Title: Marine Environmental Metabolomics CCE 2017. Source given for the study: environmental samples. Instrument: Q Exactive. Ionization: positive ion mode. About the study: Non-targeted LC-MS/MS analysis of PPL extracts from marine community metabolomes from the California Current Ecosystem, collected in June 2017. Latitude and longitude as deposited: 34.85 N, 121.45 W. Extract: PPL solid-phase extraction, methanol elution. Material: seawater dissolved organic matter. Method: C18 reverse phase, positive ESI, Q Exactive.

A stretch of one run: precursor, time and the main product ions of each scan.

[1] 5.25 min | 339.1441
mz 159.1171 intens 0.396
mz 173.0965 intens 0.402
mz 187.1119 intens 0.515
mz 215.1069 intens 0.481
mz 229.1225 intens 0.611
mz 233.1175 intens 0.468
mz 247.1325 intens 0.436
mz 257.1172 intens 0.529
mz 275.1278 intens 1.000
mz 293.1382 intens 0.735
mz 303.1224 intens 0.656
mz 321.1336 intens 0.886
mz 321.1698 intens 0.398
mz 339.1424 intens 0.878

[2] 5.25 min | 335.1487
mz 157.1015 intens 0.253
mz 173.0963 intens 0.214
mz 201.1274 intens 0.261
mz 211.1129 intens 0.216
mz 215.1069 intens 0.232
mz 215.1436 intens 0.220
mz 225.1281 intens 0.251
mz 229.1222 intens 0.370
mz 243.1381 intens 0.459
mz 271.1326 intens 0.529
mz 289.1436 intens 0.555
mz 299.1277 intens 0.397
mz 317.1389 intens 0.700
mz 335.1497 intens 1.000

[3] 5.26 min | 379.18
mz 241.1224 intens 0.400
mz 269.1534 intens 0.474
mz 287.1275 intens 0.528
mz 297.1479 intens 0.563
mz 301.1427 intens 0.404
mz 315.1222 intens 0.729
mz 315.1588 intens 0.869
mz 333.1329 intens 0.650
mz 333.1694 intens 0.398
mz 343.1174 intens 0.444
mz 343.1546 intens 0.654
mz 361.1285 intens 0.696
mz 361.1654 intens 0.877
mz 379.1768 intens 1.000

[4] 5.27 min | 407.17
mz 241.1228 intens 0.204
mz 255.1378 intens 0.233
mz 269.1512 intens 0.216
mz 283.1324 intens 0.247
mz 297.1482 intens 0.340
mz 301.1431 intens 0.215
mz 315.1585 intens 0.283
mz 325.1438 intens 0.317
mz 329.1395 intens 0.227
mz 343.1546 intens 0.574
mz 361.1660 intens 0.271
mz 371.1493 intens 0.425
mz 389.1607 intens 0.624
mz 407.1708 intens 1.000

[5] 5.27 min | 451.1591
mz 253.1229 intens 0.535
mz 281.1165 intens 0.476
mz 309.1478 intens 0.496
mz 341.1382 intens 0.647
mz 341.1758 intens 0.467
mz 369.1719 intens 0.679
mz 387.1378 intens 0.822
mz 387.1878 intens 0.747
mz 397.1701 intens 0.573
mz 405.1470 intens 0.572
mz 415.1375 intens 0.529
mz 415.1847 intens 0.550
mz 433.1391 intens 1.000
mz 433.2024 intens 0.602

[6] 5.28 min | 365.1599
mz 199.1116 intens 0.244
mz 227.1071 intens 0.232
mz 241.1222 intens 0.338
mz 255.1379 intens 0.474
mz 259.1319 intens 0.285
mz 273.1484 intens 0.398
mz 283.1325 intens 0.446
mz 287.1276 intens 0.280
mz 301.1429 intens 0.771
mz 319.1539 intens 0.569
mz 329.1379 intens 0.502
mz 347.1497 intens 0.747
mz 347.1864 intens 0.253
mz 365.1600 intens 1.000

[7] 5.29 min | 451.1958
mz 109.0651 intens 0.583
mz 253.1220 intens 0.572
mz 299.1283 intens 0.536
mz 327.1234 intens 0.531
mz 341.1758 intens 0.531
mz 369.1318 intens 0.606
mz 369.1727 intens 0.857
mz 387.1403 intens 0.766
mz 387.1852 intens 0.630
mz 397.1682 intens 0.553
mz 405.1544 intens 0.546
mz 415.1839 intens 0.842
mz 433.1388 intens 1.000
mz 433.2011 intens 0.874

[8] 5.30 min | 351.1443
mz 171.1168 intens 0.260
mz 199.1119 intens 0.262
mz 227.1071 intens 0.288
mz 241.1224 intens 0.340
mz 245.1170 intens 0.358
mz 259.1334 intens 0.389
mz 287.1278 intens 0.542
mz 287.1642 intens 0.275
mz 305.1380 intens 0.507
mz 315.1222 intens 0.412
mz 315.1587 intens 0.298
mz 333.1336 intens 0.643
mz 333.1701 intens 0.408
mz 351.1442 intens 1.000

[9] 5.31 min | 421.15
mz 269.1185 intens 0.159
mz 269.1512 intens 0.158
mz 297.1479 intens 0.156
mz 311.1270 intens 0.181
mz 311.1637 intens 0.232
mz 329.1387 intens 0.158
mz 339.1598 intens 0.238
mz 357.1333 intens 0.223
mz 357.1702 intens 0.368
mz 375.1415 intens 0.256
mz 385.1684 intens 0.282
mz 403.1389 intens 0.310
mz 403.1846 intens 0.358
mz 421.1482 intens 1.000

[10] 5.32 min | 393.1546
mz 241.1224 intens 0.189
mz 255.1376 intens 0.156
mz 269.1169 intens 0.209
mz 283.1325 intens 0.237
mz 287.1277 intens 0.183
mz 301.1428 intens 0.235
mz 311.1272 intens 0.198
mz 315.1227 intens 0.160
mz 329.1383 intens 0.388
mz 329.1756 intens 0.178
mz 347.1500 intens 0.300
mz 357.1335 intens 0.233
mz 375.1441 intens 0.481
mz 393.1538 intens 1.000

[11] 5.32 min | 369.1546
mz 203.1065 intens 0.399
mz 217.1224 intens 0.441
mz 227.1077 intens 0.444
mz 231.1378 intens 0.406
mz 241.1227 intens 0.499
mz 245.1168 intens 0.529
mz 259.1328 intens 0.650
mz 277.1434 intens 0.370
mz 287.1274 intens 0.790
mz 291.1227 intens 0.476
mz 305.1379 intens 1.000
mz 323.1497 intens 0.456
mz 333.1329 intens 0.696
mz 351.1427 intens 0.848

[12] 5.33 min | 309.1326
mz 157.1011 intens 0.307
mz 159.1171 intens 0.310
mz 171.1172 intens 0.317
mz 173.1328 intens 0.326
mz 175.1119 intens 0.354
mz 199.1119 intens 0.325
mz 203.1067 intens 0.563
mz 217.1228 intens 0.574
mz 245.1173 intens 0.789
mz 249.1114 intens 0.330
mz 263.1272 intens 0.627
mz 273.1121 intens 0.384
mz 291.1227 intens 0.705
mz 309.1331 intens 1.000
